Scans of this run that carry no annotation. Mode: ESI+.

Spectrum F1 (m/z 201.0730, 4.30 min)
strong (>30%): 201.074
medium (5-30%): 176.973 182.937 182.982 191.935
weak (<5%): 95.085 184.968 194.988

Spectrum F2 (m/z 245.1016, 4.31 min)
strong (>30%): 245.100
medium (5-30%): 124.050 167.102 186.058 214.930 236.863 241.930
weak (<5%): 218.751

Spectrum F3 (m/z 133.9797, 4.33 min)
strong (>30%): 133.979
medium (5-30%): 115.965

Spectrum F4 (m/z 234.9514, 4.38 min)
strong (>30%): 219.047 234.953
medium (5-30%): 171.964 184.937 187.035 194.941 198.933 209.066 216.939 230.929

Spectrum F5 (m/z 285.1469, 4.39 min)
strong (>30%): 239.124 240.231 246.989 276.142
medium (5-30%): 228.981 230.115 241.236 248.133 256.021 274.035

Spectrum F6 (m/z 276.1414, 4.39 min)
strong (>30%): 239.120 240.231 248.131 276.143
medium (5-30%): 164.085 228.979 230.114 256.022 266.948 274.030

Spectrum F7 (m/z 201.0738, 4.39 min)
strong (>30%): 201.075
medium (5-30%): 102.968 182.939 184.974 189.081 191.945

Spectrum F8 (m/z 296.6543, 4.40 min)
strong (>30%): 239.121 240.234 276.141
medium (5-30%): 95.082 135.081 136.935 190.961 220.017 248.127 285.158

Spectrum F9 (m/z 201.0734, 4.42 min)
strong (>30%): 201.073
medium (5-30%): 100.029 161.000 176.980 184.976 185.960 193.944 196.956
weak (<5%): 156.097 181.988

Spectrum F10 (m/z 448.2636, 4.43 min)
strong (>30%): 440.185 445.760 448.264
medium (5-30%): 103.077 117.091 147.102 162.990 180.101 431.189 446.254

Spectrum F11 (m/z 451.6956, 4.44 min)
strong (>30%): 440.187 440.688
medium (5-30%): 189.161 214.984 232.994 275.004 293.021 431.184 431.677 441.193

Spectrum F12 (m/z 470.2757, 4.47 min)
strong (>30%): 470.278
medium (5-30%): 91.073 103.075 117.094 195.105 403.205 434.230 467.790 468.261 468.314

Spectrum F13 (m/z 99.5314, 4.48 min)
strong (>30%): 79.020 79.518 90.532 99.528
medium (5-30%): 97.437

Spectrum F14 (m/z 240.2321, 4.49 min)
strong (>30%): 240.233
medium (5-30%): 89.065 176.904 178.077 194.908 196.914 221.176 230.928 234.111
weak (<5%): 181.018

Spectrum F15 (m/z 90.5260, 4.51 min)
strong (>30%): 88.023

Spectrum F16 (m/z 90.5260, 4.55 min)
strong (>30%): 79.020 82.539 88.023
medium (5-30%): 79.759

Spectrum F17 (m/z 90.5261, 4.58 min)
strong (>30%): 79.018 88.022
medium (5-30%): 82.536
weak (<5%): 88.908

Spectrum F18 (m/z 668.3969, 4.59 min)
strong (>30%): 668.394
medium (5-30%): 133.083 191.130 665.388 665.899 666.417
weak (<5%): 104.085 219.119 349.161 403.281

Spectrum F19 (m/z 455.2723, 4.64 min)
strong (>30%): 455.273
medium (5-30%): 89.058 103.077 117.090 133.088 199.092 202.948 452.773 453.267 453.764

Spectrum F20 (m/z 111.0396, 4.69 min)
strong (>30%): 88.023 97.028
medium (5-30%): 74.975 91.026 99.017 100.029 109.031
weak (<5%): 90.011

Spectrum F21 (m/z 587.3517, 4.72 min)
strong (>30%): 587.350
medium (5-30%): 117.093 133.087 161.119 584.856
weak (<5%): 103.081 435.256 447.251 521.307 584.335

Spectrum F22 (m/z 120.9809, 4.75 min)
strong (>30%): 84.960 102.970 120.981

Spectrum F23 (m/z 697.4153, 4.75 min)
strong (>30%): 697.416
medium (5-30%): 133.086 694.933 695.434
weak (<5%): 101.058 103.083 497.807 564.414 694.408 695.386

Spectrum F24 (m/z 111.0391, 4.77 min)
strong (>30%): 88.022 91.030 97.029 97.990 99.016
medium (5-30%): 79.017

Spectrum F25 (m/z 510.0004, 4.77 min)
strong (>30%): 99.082 103.077 133.084 147.103 177.110 205.780 247.933 289.165 506.820 507.496

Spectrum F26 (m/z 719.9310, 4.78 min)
strong (>30%): 719.931
medium (5-30%): 117.056 117.090 352.873 456.979 621.458 658.708 714.356 717.045 717.951

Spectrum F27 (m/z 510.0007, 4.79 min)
strong (>30%): 498.491 507.500
medium (5-30%): 103.075 167.097 489.830 506.827 507.830 508.008 508.312 508.491

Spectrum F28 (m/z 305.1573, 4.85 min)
strong (>30%): 305.159
medium (5-30%): 251.909 254.894 260.915 301.097 303.171
weak (<5%): 254.914 262.919 269.124 274.894

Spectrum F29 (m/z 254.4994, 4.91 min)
strong (>30%): 184.168 216.942 220.097 234.953 236.945 240.235 252.959
medium (5-30%): 229.227 239.122 248.132

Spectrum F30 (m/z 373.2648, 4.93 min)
strong (>30%): 102.091 184.170 240.233 373.261
medium (5-30%): 183.173 204.040 241.238 340.208 354.185 360.716

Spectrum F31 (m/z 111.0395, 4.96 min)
strong (>30%): 88.024 90.014 97.028
medium (5-30%): 74.937 74.974 100.038 101.065 108.955

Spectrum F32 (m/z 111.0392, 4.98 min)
strong (>30%): 79.016 88.023 91.029 92.950 100.038

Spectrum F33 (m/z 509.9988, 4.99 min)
strong (>30%): 213.044 247.929 335.860 419.094 441.506 442.315 466.809 498.493 507.490 508.000

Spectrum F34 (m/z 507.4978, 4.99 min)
strong (>30%): 507.501
medium (5-30%): 320.877 421.335 431.955 432.762 433.946 442.483 498.486 498.994 499.268

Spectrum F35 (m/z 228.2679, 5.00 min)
strong (>30%): 228.268
weak (<5%): 212.238

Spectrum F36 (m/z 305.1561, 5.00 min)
strong (>30%): 305.158
medium (5-30%): 222.889 251.081
weak (<5%): 130.997 136.006 189.124 221.033 258.952 269.921 286.275

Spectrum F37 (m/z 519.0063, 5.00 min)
strong (>30%): 498.499 499.510 507.497
medium (5-30%): 117.091 300.166 373.306 401.176 408.148 435.263 470.762

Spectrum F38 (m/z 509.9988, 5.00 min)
strong (>30%): 139.045 170.972 247.935 398.797 446.843 450.130 492.829 498.490 507.504 508.010

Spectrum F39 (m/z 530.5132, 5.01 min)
strong (>30%): 221.136 262.917 269.146 271.923 407.856 498.489 507.525 508.003 519.008 528.019

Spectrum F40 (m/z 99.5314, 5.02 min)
strong (>30%): 79.018 88.025 97.029
medium (5-30%): 91.020 93.051
weak (<5%): 97.068

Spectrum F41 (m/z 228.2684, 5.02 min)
strong (>30%): 228.268

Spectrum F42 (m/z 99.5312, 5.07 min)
strong (>30%): 81.521 88.025 90.528
medium (5-30%): 89.774

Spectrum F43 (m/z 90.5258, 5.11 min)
strong (>30%): 88.024
medium (5-30%): 79.019
weak (<5%): 79.519

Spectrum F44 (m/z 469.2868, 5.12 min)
strong (>30%): 469.288
medium (5-30%): 103.075 131.107 177.112 466.776 467.242 467.274
weak (<5%): 90.064 170.125 219.156

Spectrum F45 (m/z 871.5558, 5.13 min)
strong (>30%): 871.561
weak (<5%): 209.154 540.258 645.424 667.391 722.849 786.625 826.680 829.959 868.620

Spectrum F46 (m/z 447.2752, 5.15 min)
strong (>30%): 447.274
medium (5-30%): 223.148 253.908 271.919 280.931 304.342 371.820 392.818 406.862 429.383

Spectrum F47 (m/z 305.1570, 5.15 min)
strong (>30%): 305.156
medium (5-30%): 97.102 204.883 211.076 261.919 290.904
weak (<5%): 165.068 251.923 282.919 303.174

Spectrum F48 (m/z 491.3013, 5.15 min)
strong (>30%): 491.298
medium (5-30%): 103.076 117.104 176.146 177.114 232.939 325.689 397.342 488.307 489.299

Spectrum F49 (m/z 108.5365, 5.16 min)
strong (>30%): 79.015 81.521 87.004 97.513 98.512
medium (5-30%): 88.514

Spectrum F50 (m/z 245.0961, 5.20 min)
strong (>30%): 245.098
medium (5-30%): 85.098 107.087 135.087 152.031 154.052 181.069 194.031 203.914 236.090

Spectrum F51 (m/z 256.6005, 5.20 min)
strong (>30%): 110.973 178.058 236.089 245.093 254.095
medium (5-30%): 89.062 169.051 203.022 227.079 252.964

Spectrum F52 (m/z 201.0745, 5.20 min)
strong (>30%): 201.074
medium (5-30%): 118.025 140.949 164.923 178.018 182.978 184.972 188.127

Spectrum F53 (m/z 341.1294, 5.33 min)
strong (>30%): 190.953 341.129
medium (5-30%): 152.062 154.931 172.942 192.879 208.965 243.164 305.105 323.119

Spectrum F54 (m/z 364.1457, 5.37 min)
strong (>30%): 172.940 190.953 210.888 326.862 341.130 344.883 359.142
medium (5-30%): 192.879 342.133 345.126

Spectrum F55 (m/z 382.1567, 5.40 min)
strong (>30%): 190.953 323.118 341.130 359.141 377.148 382.157
medium (5-30%): 210.098 305.109 364.142 365.145

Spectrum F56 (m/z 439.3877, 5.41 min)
strong (>30%): 320.294 439.388
medium (5-30%): 321.296
weak (<5%): 437.191 437.243

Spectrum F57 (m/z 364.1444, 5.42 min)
strong (>30%): 190.953 341.132 359.140
medium (5-30%): 136.920 154.932 239.935 342.128 344.875 345.141 346.878

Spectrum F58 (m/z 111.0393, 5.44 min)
strong (>30%): 79.016 88.024 91.027 97.031
medium (5-30%): 74.975 96.014 100.030
weak (<5%): 93.923

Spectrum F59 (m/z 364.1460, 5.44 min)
strong (>30%): 154.938 190.953 341.126 359.145
medium (5-30%): 86.103 136.920 208.967 210.886 335.894 344.879

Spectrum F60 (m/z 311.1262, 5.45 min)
strong (>30%): 311.125
medium (5-30%): 164.107 197.059 211.215 232.125 236.867 257.880 268.258 290.895 297.294

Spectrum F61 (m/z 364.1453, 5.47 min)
strong (>30%): 175.000 190.955 191.970 194.909 208.966 210.955 264.850 341.129 359.142 361.203

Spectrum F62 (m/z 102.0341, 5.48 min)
strong (>30%): 79.018 84.962 88.023 97.030
medium (5-30%): 79.050 87.979 100.029

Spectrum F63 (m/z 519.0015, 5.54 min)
strong (>30%): 103.075 117.091 133.087 498.489 507.502 507.990
medium (5-30%): 147.104 404.497 493.299 517.292

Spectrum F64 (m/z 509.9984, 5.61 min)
strong (>30%): 89.059 103.078 133.080 165.103 395.476 451.489 498.499 506.824 507.500 508.001

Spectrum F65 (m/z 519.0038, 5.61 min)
strong (>30%): 498.493 507.498 508.001 516.624 516.959 517.305
medium (5-30%): 177.112 209.136 406.193 515.155

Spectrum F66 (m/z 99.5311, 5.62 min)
strong (>30%): 79.020 88.024 97.028

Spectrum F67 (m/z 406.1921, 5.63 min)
strong (>30%): 388.183 406.193
medium (5-30%): 193.977 303.976 324.126 325.658 368.870 368.913 388.450 388.883

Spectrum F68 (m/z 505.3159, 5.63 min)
strong (>30%): 505.319
medium (5-30%): 103.074 345.371 365.784 399.854 491.280 498.491 502.302 502.804 503.318

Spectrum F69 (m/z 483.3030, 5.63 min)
strong (>30%): 481.291 483.301
medium (5-30%): 87.039 117.091 172.109 177.110 310.912 402.325 465.862 481.794

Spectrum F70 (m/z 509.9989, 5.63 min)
strong (>30%): 498.495 507.503
medium (5-30%): 112.046 134.993 175.100 199.171 203.029 222.068 244.152 383.218

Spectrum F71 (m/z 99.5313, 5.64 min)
strong (>30%): 88.022 97.029
medium (5-30%): 79.019 87.007

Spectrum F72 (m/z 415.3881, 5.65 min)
strong (>30%): 296.294 415.390
medium (5-30%): 297.295

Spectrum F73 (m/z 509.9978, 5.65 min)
strong (>30%): 507.501 507.995 508.015
medium (5-30%): 101.088 103.079 320.885 451.517 460.521 466.473 498.488

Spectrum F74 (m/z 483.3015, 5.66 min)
strong (>30%): 247.873 296.849 424.049 430.474 446.872 456.815 464.878 480.303 480.793 481.298

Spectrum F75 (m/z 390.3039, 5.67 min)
strong (>30%): 240.232
medium (5-30%): 241.237 390.305
weak (<5%): 102.091 268.260 301.151

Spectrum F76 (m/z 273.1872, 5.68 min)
strong (>30%): 103.054 120.032 195.012 233.050 238.027 239.118 240.232 241.233 245.021 248.130

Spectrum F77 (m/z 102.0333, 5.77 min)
strong (>30%): 84.961 88.024
medium (5-30%): 79.017 97.014
weak (<5%): 88.895

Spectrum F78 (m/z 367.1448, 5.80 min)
strong (>30%): 367.146
medium (5-30%): 225.151 243.161 261.173 287.187 305.200 321.122 323.212 351.206 365.360

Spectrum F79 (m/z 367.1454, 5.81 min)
strong (>30%): 261.174 287.188 305.199 367.147
medium (5-30%): 223.133 241.145 243.165 306.203 336.884 349.138

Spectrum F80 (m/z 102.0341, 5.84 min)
strong (>30%): 79.019 84.962 99.530
medium (5-30%): 79.812 89.129 90.523 97.614
weak (<5%): 98.614

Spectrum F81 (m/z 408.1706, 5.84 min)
strong (>30%): 106.038 252.881 287.188 367.146 369.137 370.878 385.153 386.161 397.995 406.161

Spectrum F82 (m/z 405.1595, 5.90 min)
strong (>30%): 369.138 387.154 405.159
medium (5-30%): 139.058 278.013 322.308 351.119 370.146 388.153 388.891

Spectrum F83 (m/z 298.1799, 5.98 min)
strong (>30%): 110.059 161.131 298.176
medium (5-30%): 130.949 162.137 196.898 213.874 235.246 275.079 278.904

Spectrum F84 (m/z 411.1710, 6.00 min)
strong (>30%): 331.215 411.171
medium (5-30%): 259.154 261.178 269.176 287.192 305.202 313.202 349.229 393.157

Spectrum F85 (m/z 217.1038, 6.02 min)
strong (>30%): 217.105
medium (5-30%): 105.034 169.896
weak (<5%): 209.073

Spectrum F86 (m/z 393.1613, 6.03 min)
strong (>30%): 243.162 244.930 265.252 273.867 279.195 287.189 331.208 332.220 350.224 363.188

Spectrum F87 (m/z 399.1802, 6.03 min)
strong (>30%): 399.177
medium (5-30%): 235.081 254.874 293.922 304.040 331.223 357.864 374.180 397.208 397.297

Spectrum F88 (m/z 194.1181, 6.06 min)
strong (>30%): 174.974 176.979
medium (5-30%): 135.040 156.952 158.968 165.118 167.068 176.937

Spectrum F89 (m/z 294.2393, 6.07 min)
strong (>30%): 294.239
medium (5-30%): 99.989 123.080 161.128 179.141 192.939 206.984 271.923 277.221 286.892

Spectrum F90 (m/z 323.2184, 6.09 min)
strong (>30%): 323.218
medium (5-30%): 179.092 201.125 257.043 271.913 277.093 295.101 303.040 304.225 321.262

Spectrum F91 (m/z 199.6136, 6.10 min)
strong (>30%): 135.115 164.925 176.974
medium (5-30%): 195.139 197.998

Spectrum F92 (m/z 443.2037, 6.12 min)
strong (>30%): 419.176 437.188 443.204
medium (5-30%): 324.326 363.312 365.142 401.167 420.184 438.190
weak (<5%): 383.159

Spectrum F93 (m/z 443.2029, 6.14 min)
strong (>30%): 324.327 363.315 419.176 437.190 438.193 443.204
medium (5-30%): 240.982 325.329 420.182 439.191

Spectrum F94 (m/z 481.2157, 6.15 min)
strong (>30%): 481.215
medium (5-30%): 243.163 287.191 349.223 375.239 401.260 419.266
weak (<5%): 262.176 269.190 331.212

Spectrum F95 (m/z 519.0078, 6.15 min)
strong (>30%): 89.060 309.279 331.226 456.379 507.500 516.401 517.408
medium (5-30%): 117.099 310.285 516.517

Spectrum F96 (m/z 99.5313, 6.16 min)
strong (>30%): 88.023 97.029
medium (5-30%): 79.018 90.070

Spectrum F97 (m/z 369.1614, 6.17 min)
strong (>30%): 190.952 367.368 369.161
medium (5-30%): 136.923 192.884 241.115 260.928 307.214 322.307 323.319

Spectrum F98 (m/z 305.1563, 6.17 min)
strong (>30%): 305.157
medium (5-30%): 152.091 272.099 294.187 302.761 303.145
weak (<5%): 225.065

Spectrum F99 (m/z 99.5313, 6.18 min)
strong (>30%): 79.019 88.025 97.029
medium (5-30%): 80.994 82.017 98.029

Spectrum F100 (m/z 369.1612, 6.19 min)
strong (>30%): 369.162
medium (5-30%): 136.920 154.933 172.944 190.953 208.970 303.015 322.304 351.151 367.368

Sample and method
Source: Homo sapiens
Instrument: maXis
Preparation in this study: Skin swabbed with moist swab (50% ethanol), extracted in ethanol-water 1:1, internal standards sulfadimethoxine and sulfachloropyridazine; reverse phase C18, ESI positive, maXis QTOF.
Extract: ethanol-water 1:1
Clinical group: healthy
Material: facial skin swab
Method: C18 reverse phase, ESI positive, maXis
Title: Shiseido skin samples
Keywords: skin, beauty products
MassIVE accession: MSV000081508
